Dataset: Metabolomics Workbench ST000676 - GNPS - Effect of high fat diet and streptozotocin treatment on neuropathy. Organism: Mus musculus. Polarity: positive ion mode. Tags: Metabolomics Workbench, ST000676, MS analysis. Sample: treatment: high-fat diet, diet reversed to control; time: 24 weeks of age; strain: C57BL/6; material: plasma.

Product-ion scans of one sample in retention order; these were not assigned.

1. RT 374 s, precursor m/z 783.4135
(86.0976 4), (124.9996 10), (166.0626 2), (184.0723 100), (184.8562 2), (184.9608 5), (185.0748 34), (496.3379 4), (497.3441 4), (527.3301 2)
(781.0761 16)

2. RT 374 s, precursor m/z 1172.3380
(184.0732 9), (597.4822 2), (621.4901 7), (721.4791 4), (745.4726 10), (758.5701 32), (759.5312 1), (759.5656 2), (759.6005 1), (772.6042 1)
(780.5486 52), (781.5543 7), (782.5719 54), (782.6224 2), (783.5721 11), (804.5524 100), (805.5576 11), (828.5515 1), (1044.1978 2), (1172.3387 33)

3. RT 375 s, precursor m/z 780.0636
(146.9809 1), (184.0735 38), (185.0774 4), (575.5079 2), (597.4861 11), (721.4816 13), (758.5695 63), (759.5749 100), (760.5754 48), (761.5671 1)
(780.0657 2)

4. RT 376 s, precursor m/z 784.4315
(86.0975 2), (124.9998 6), (184.0731 100), (185.0761 50), (186.0776 24), (497.3447 2), (782.0722 11)

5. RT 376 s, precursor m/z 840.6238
(184.0738 11), (782.5737 100), (840.6177 26)

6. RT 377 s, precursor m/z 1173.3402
(184.0717 12), (622.4883 3), (647.4970 2), (721.4725 6), (745.4774 4), (758.5721 47), (759.5786 14), (760.5568 2), (780.5536 57), (781.5554 24)
(782.5723 100), (783.5776 32), (784.5775 12), (804.5516 52), (805.5574 47), (806.5588 26), (808.5726 6), (808.6063 5), (809.6002 2), (828.5400 3)
(830.5699 24), (1173.3424 52)

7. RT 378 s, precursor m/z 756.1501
(184.0722 100), (185.0758 7), (563.5460 6), (573.4697 3), (615.4702 2), (615.5327 16)

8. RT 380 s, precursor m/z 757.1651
(86.0940 2), (184.0717 100), (185.0731 7), (185.0858 2), (616.5388 3)

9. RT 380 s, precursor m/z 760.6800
(124.9998 4), (184.0732 100), (185.0761 48), (186.0778 22), (758.1483 10)

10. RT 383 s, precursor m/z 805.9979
(124.9996 1), (146.9814 2), (184.0724 72), (185.0746 4), (601.5153 3), (622.4871 1), (623.5016 16), (746.4793 1), (747.4940 19), (747.5710 2)
(780.5623 2), (781.5568 1), (784.5835 83), (785.5881 100), (786.5903 31), (787.6120 1), (804.0001 2)

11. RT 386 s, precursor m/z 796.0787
(124.9997 1), (146.9818 1), (184.0730 73), (185.0753 2), (528.3490 2), (601.5205 2), (602.5266 1), (623.5014 11), (624.5069 7), (747.4954 12)
(748.4971 9), (784.5843 100), (785.5869 87), (786.5975 2), (790.5524 1), (790.5880 2), (794.0488 2), (796.0776 18)

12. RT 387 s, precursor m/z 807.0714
(146.9809 10), (184.0724 100), (185.0759 6), (601.5191 17), (602.5206 8), (623.4994 95), (624.5015 47), (747.4930 94), (748.4938 66), (784.5855 12)
(785.5934 9), (786.5923 6), (787.5919 4), (803.9948 5), (805.0056 4), (807.0651 34)

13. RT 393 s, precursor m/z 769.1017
(125.0000 2), (184.0724 48), (185.0761 7), (186.0791 3), (253.2515 2), (327.2907 2), (328.2994 1), (579.5339 100), (580.5367 83), (625.5209 2)
(626.5273 4), (627.5270 22), (628.5251 7), (694.5200 1), (731.6138 1), (734.5723 5), (735.5758 6), (736.5834 5), (751.5565 9), (752.5544 8)
(753.6041 4), (766.1392 1)

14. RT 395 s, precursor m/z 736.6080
(124.9998 3), (184.0731 100), (185.0761 47), (186.0775 23), (734.2220 8)

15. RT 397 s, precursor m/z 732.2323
(124.9990 2), (184.0733 100), (185.0755 12), (591.5386 4), (714.6033 2), (730.2537 4)

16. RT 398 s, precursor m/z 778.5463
(184.0732 12), (185.0744 1), (264.2680 2), (473.3301 2), (579.5354 74), (598.5485 3), (598.5704 2), (609.5271 2), (637.5140 100), (743.6257 3)
(760.6010 14), (761.5911 10), (762.5889 2), (766.5894 2), (768.5923 3), (772.5599 1), (772.6187 1), (773.5881 6)

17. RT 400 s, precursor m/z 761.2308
(86.0975 4), (124.9999 9), (166.0628 2), (184.0726 100), (184.9617 3), (185.0752 22), (496.3394 3), (497.3439 2), (504.3378 1), (578.5208 1)
(758.1541 2), (759.1613 8)

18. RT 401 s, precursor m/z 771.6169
(146.9806 1), (184.0726 19), (185.0766 2), (504.3452 1), (577.5181 3), (599.5034 9), (723.4936 15), (760.5854 100), (761.5883 7), (762.5911 1)
(763.5902 1)

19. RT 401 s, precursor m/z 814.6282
(184.0726 11), (185.0752 2), (186.0759 1), (629.5565 1), (755.5037 1), (758.5694 24), (812.0289 1), (814.6218 100)

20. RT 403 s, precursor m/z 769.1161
(184.0729 16), (627.5336 1), (760.5841 100), (761.5883 4)

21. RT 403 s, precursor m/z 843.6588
(184.0727 23), (760.5842 100), (785.6075 1), (834.5968 92), (835.5993 86), (836.6102 2), (843.6498 11)

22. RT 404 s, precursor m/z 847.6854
(184.0727 12), (760.5844 100)

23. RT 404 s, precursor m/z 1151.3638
(184.0739 4), (504.3495 1), (599.4951 3), (723.4904 5), (760.5792 97), (761.5947 7), (782.5566 100), (783.5645 3), (1151.3606 23)

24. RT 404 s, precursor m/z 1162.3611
(184.0758 2), (599.4902 4), (723.4883 20), (760.5754 4), (760.6029 4), (770.5893 2), (782.4965 4), (782.5700 100), (782.6181 1), (783.5506 1)
(783.5713 4), (804.5519 3), (834.6125 1), (1162.3651 63)

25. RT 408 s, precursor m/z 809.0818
(146.9814 15), (184.0725 100), (603.5359 35), (604.5323 8), (625.5173 97), (626.5217 46), (749.5042 96), (750.5126 70), (760.5894 32), (761.5822 40)
(782.5663 40), (783.5662 34), (783.5996 10), (786.6016 54), (787.6236 13), (788.5963 9), (788.6197 12), (789.5997 13), (789.6330 10), (797.5031 12)
(798.5181 9), (809.0807 38)

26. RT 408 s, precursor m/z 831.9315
(146.9848 2), (184.0724 50), (185.0751 3), (489.2392 2), (627.5344 4), (649.5178 38), (773.5095 33), (786.5806 4), (786.6196 10), (808.0228 3)
(808.5703 1), (809.6003 2), (810.6042 82), (811.6075 100), (812.6068 22), (813.6030 1), (814.6722 1), (829.9296 2)

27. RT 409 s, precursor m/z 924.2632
(221.0809 2), (266.9967 2), (281.0508 4), (297.0944 2), (341.0210 6), (355.0690 21), (371.1018 20), (429.0877 13), (445.1151 13), (503.0988 3)
(507.3749 3), (519.1530 2), (526.3239 3), (786.6220 3), (810.6110 5), (811.5831 2), (811.6135 3), (837.5862 4), (864.5234 8), (889.2115 5)
(889.2444 9), (924.2720 100)

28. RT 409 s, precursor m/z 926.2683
(184.0745 10), (341.0170 8), (355.0692 12), (357.0807 5), (371.0948 7), (371.1133 5), (372.1042 5), (373.1020 9), (429.0930 7), (430.0910 4)
(430.1120 6), (431.0851 5), (445.1168 3), (446.1104 4), (446.1290 6), (505.1063 4), (810.5696 4), (810.6063 40), (810.6545 4), (811.6060 63)
(891.2266 17), (926.2694 100)

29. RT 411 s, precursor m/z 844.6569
(184.0725 10), (786.6012 100), (810.5941 1), (844.6470 26)

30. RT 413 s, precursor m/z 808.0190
(146.9805 1), (184.0724 36), (185.0758 3), (603.5333 3), (625.5157 12), (749.5074 17), (786.6002 84), (787.6019 100), (788.6072 29)

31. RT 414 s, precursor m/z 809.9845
(86.0972 2), (124.9995 5), (184.0726 100), (506.3587 1), (524.3675 4), (526.3293 2), (625.5137 1), (626.5160 5), (627.5333 1), (649.5165 1)
(749.5116 2), (750.5085 6), (773.5061 1), (786.6024 8), (787.6031 4), (808.0167 11)

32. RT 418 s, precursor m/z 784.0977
(125.0003 2), (184.0735 100), (185.0768 6), (600.5034 3), (601.4988 3), (601.5246 3), (764.6281 4), (775.6007 3), (781.5495 3), (782.0786 4)
(782.5369 3), (782.5831 3)

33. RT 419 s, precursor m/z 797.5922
(146.9823 4), (184.0729 99), (185.0766 8), (592.5371 5), (607.5657 9), (608.5677 100), (614.5205 20), (625.5167 6), (628.5384 11), (738.5161 35)
(749.5129 10), (780.5834 9), (786.6008 81), (795.0638 4)

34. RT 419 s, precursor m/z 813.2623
(184.0730 100), (185.0761 17), (811.0266 5)

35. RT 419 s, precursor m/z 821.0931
(184.0727 90), (185.0759 8), (625.5154 8), (649.5090 9), (650.5202 5), (679.5512 7), (680.5615 8), (749.5222 5), (762.5884 5), (773.5030 4)
(786.5990 12), (787.6050 9), (788.5983 5), (808.5818 52), (809.5870 47), (810.6138 24), (811.6014 21), (811.6405 6), (812.6161 100), (813.6149 34)
(814.6232 17), (821.0864 48)

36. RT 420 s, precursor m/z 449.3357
(59.0625 53), (405.3787 3), (407.3753 12), (431.4277 3), (449.3357 100)

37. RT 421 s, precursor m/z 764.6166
(184.0734 10), (327.2932 1), (340.2807 1), (387.2940 1), (579.5345 65), (623.5394 19), (760.6010 1), (764.6113 100)

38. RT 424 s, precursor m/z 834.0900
(146.9813 5), (184.0726 19), (491.2507 2), (550.3270 1), (629.5526 15), (651.5336 73), (746.6080 7), (774.4995 1), (775.5250 100), (812.6174 15)
(813.6251 18), (814.6189 9), (831.9406 3), (832.5856 2), (834.0969 6)

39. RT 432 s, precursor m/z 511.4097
(179.1801 5), (233.2632 4), (259.2406 4), (369.3501 100), (369.3821 7), (476.2362 30), (494.2364 4)

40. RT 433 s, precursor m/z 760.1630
(125.0003 3), (184.0724 100), (185.0754 5), (741.6298 2), (757.2146 2), (758.1606 2)

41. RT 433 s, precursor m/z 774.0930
(124.9999 4), (184.0725 100), (185.0752 14), (579.5492 4), (612.5809 2), (716.5980 5), (726.5057 8), (762.5976 18), (762.6343 9), (763.6066 26)
(774.0858 10)

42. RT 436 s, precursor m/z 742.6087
(120.9644 1), (164.0082 2), (184.0729 17), (429.2408 1), (579.5298 5), (601.5180 8), (699.4972 8), (740.2213 1), (742.6088 100)

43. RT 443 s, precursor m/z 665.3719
(159.0824 4), (215.0823 3), (215.1449 7), (241.0650 3), (271.2051 5), (279.1108 3), (297.1282 3), (305.0334 3), (315.1398 3), (335.1784 3)
(353.1929 3), (361.0937 5), (371.2028 2), (417.1670 2), (485.2769 2), (511.2057 5), (567.2627 41), (605.3208 21), (623.3269 100), (630.5340 3)
(648.5522 3), (665.3721 51)

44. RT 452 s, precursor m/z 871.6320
(184.0712 4), (219.1740 12), (266.9801 9), (592.4946 2), (593.4887 1), (769.2224 1), (769.2583 5), (784.5136 1), (784.5576 1), (784.5984 5)
(798.5219 1), (811.5262 1), (811.5696 2), (812.5276 1), (812.5887 5), (813.6287 26), (813.6815 10), (822.6676 1), (831.6590 1), (836.6325 2)
(854.6067 4), (871.6329 100)

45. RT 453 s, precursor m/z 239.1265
(59.0523 9), (77.0432 11), (84.0863 5), (105.0344 50), (114.0264 12), (119.0866 13), (124.0827 5), (127.0557 20), (127.0871 8), (133.0814 6)
(152.0655 7), (154.0851 9), (155.0408 10), (159.0331 5), (163.0749 100), (169.0946 7), (170.0812 5), (197.0898 10), (197.1007 12), (197.1418 7)
(221.1783 10), (222.1544 7)

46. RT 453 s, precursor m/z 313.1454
(65.0369 2), (81.0700 1), (88.1141 3), (91.0541 69), (105.0289 3), (110.0561 2), (128.0339 2), (142.1190 1), (149.0227 100), (159.1181 1)
(170.1236 4), (205.0827 20), (226.9872 2), (229.1538 2), (239.0625 3), (239.0868 2), (245.2292 2), (269.0249 2), (271.9380 4), (271.9776 2)
(296.1890 2), (313.1458 52)

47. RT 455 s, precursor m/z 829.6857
(184.0728 100), (185.0763 6), (646.4886 15), (770.4818 17), (770.5587 4), (821.6693 4), (825.6262 6)

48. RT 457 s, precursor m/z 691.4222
(301.1393 33), (413.2667 100), (631.4680 1), (691.4218 31)

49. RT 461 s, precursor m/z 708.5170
(495.2556 4), (495.2767 4), (551.3289 9), (565.5572 2), (566.5577 3), (567.5070 1), (567.5653 21), (593.5251 1), (593.5467 5), (607.3906 24)
(652.4286 1), (663.4544 48), (667.2308 5), (667.2858 2), (691.5267 1), (708.5193 100)

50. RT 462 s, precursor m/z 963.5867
(301.1414 5), (467.2679 4), (685.4382 100), (832.6584 2), (859.6248 2), (859.6578 2), (859.6887 2), (903.6113 2), (963.6003 96)

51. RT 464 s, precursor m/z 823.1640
(184.0731 8), (626.5830 8), (627.5898 6), (652.5720 1), (652.6105 10), (653.6084 5), (653.6396 1), (750.5782 22), (751.5740 17), (763.5849 1)
(776.5893 17), (777.6023 13), (809.6512 100), (810.6564 85), (813.6675 3), (823.1600 42)

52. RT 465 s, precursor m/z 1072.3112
(281.0494 4), (297.0846 2), (341.0157 5), (355.0737 11), (371.0957 3), (371.1077 7), (429.0877 8), (445.1272 12), (503.1059 2), (519.1279 1)
(519.1436 2), (593.1544 2), (665.4462 2), (809.6396 2), (815.2045 1), (835.7064 1), (836.6737 2), (1037.2406 2), (1037.2865 6), (1037.3234 3)
(1068.8572 1), (1072.3156 100)

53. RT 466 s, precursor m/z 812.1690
(146.9782 8), (184.0733 92), (607.5569 11), (626.5882 12), (627.5877 11), (628.5876 21), (629.5440 33), (652.6113 8), (653.6061 9), (750.5789 21)
(751.5576 8), (751.5835 7), (752.5846 42), (753.5502 71), (776.5996 15), (777.5743 7), (777.5928 7), (787.6725 57), (788.6716 62), (809.6531 100)
(810.6585 97), (812.1709 58)

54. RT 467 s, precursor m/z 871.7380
(184.0728 13), (811.6577 2), (813.6857 100), (871.7396 22)

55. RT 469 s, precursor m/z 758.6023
(184.0726 73), (617.5839 100)

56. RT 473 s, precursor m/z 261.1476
(88.1094 13), (98.9752 100), (99.9796 20), (107.0869 11), (113.0561 7), (140.0015 41), (141.0034 52), (158.9983 21), (159.0305 17), (159.9926 9)
(160.0010 46), (160.0305 13), (160.0408 4), (181.1161 14), (201.0396 10), (208.1750 5), (244.1232 48)

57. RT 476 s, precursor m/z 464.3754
(74.0978 100), (149.0195 9), (326.9819 9), (431.0737 19), (447.0937 5), (447.1288 18), (447.3772 5), (464.3810 100)

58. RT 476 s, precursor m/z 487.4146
(59.0621 2), (97.0818 6), (139.1526 4), (149.0947 3), (151.0701 9), (165.0921 29), (175.0758 10), (177.0907 6), (179.0706 4), (191.1017 3)
(203.1064 25), (205.1344 4), (209.1115 6), (209.1176 4), (217.1329 12), (231.1452 11), (301.1359 12), (413.3564 5), (427.3586 81), (429.3703 52)
(445.3757 15), (487.4171 100)

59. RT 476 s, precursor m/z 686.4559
(113.1333 2), (149.0226 22), (167.0331 5), (205.0852 8), (261.1404 2), (261.1536 2), (279.1601 30), (295.2274 1), (339.2889 3), (391.2856 100)
(408.3082 3), (669.5499 1)

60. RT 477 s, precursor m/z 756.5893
(184.0724 4), (337.2763 14), (369.3520 2), (420.3252 12), (460.2766 1), (460.2894 1), (573.4766 1), (573.5002 1), (597.5284 1), (615.5664 7)
(615.6064 1), (698.1651 2), (698.5642 1), (738.6254 1), (756.5806 100)

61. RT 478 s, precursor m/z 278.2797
(57.0777 2), (98.9723 4), (121.0314 4), (149.0234 100), (158.0087 7), (205.0849 18), (218.0389 1), (243.0792 2), (243.1164 4), (243.1616 4)
(261.2538 2)

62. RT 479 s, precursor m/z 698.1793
(420.2640 1), (498.1634 3), (521.1240 4), (521.1448 9), (535.1743 1), (551.5367 1), (579.1451 2), (594.1642 17), (638.1550 100), (656.1491 1)
(656.1778 9), (656.2102 4), (698.1795 64)

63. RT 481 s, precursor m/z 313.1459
(65.0400 3), (91.0541 79), (105.0298 4), (121.0340 2), (149.0234 100), (170.1294 2), (187.0332 2), (205.0860 26), (212.0975 3), (212.1415 3)
(226.9915 8), (239.0651 4), (240.1708 2), (257.2550 4), (269.0308 6), (281.2574 2), (295.2373 2), (296.1195 2), (296.1486 2), (296.1872 4)
(296.1940 4), (313.1485 47)
